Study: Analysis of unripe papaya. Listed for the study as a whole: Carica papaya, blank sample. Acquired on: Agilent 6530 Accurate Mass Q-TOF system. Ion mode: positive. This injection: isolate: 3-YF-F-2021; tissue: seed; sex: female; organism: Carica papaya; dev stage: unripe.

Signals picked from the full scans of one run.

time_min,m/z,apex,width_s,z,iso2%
40.30,113.132,7.4e3,10,1,-
40.32,429.238,6.7e3,10,-,-
40.32,279.157,1.2e4,10,-,-
40.33,393.288,1.4e4,9,-,-
40.33,167.032,5.6e3,9,-,-
40.42,429.381,4.5e3,16,-,-
40.44,185.116,4.2e3,15,-,-
40.45,427.376,8.3e4,16,1,-
40.45,444.402,2.8e4,16,-,-
40.46,485.428,1.1e4,15,1,-
40.47,458.417,9.4e3,16,-,-
40.47,445.405,8.0e3,15,-,-
40.61,239.126,3.9e3,8,-,-
40.63,536.162,6.5e3,19,-,-
40.78,664.453,1.3e4,38,-,-
40.84,665.458,3.8e3,35,-,-
40.89,702.208,4.3e3,9,1,-
40.93,663.450,2.9e4,37,-,-
40.93,722.507,6.8e3,35,-,-
40.96,721.502,1.2e4,34,-,-
41.00,695.495,3.8e3,44,-,-
41.13,568.454,4.9e3,33,-,-
41.19,694.492,7.6e3,43,-,-
41.35,338.340,2.1e4,13,-,-
41.39,530.438,4.3e3,18,1,10
41.39,339.343,5.4e3,14,-,-
41.40,516.423,9.6e3,23,-,-
41.83,239.127,3.8e3,104,-,-
41.93,261.108,4.6e3,51,-,-
42.19,163.130,4.0e3,108,-,-
42.63,223.987,1.3e4,17,-,-
42.63,224.988,4.5e3,18,-,-
42.64,110.008,2.6e4,27,-,-
42.65,168.049,8.0e3,28,-,-
42.66,225.986,4.5e3,16,1,-
42.66,265.013,4.2e3,15,-,-
42.67,127.023,1.3e4,27,-,-
42.67,151.034,1.7e4,25,-,-
42.68,182.961,7.5e3,18,-,-
42.68,111.009,5.5e3,21,-,-
42.68,112.006,5.4e3,22,-,-
42.89,198.938,6.1e3,30,-,-
42.89,239.965,4.5e3,28,-,-
42.96,214.915,3.9e3,25,-,-
42.99,143.000,7.2e3,35,-,-
43.01,125.985,1.2e4,37,-,-
43.05,84.960,1.0e4,39,-,-
43.82,144.981,4.1e3,80,-,-
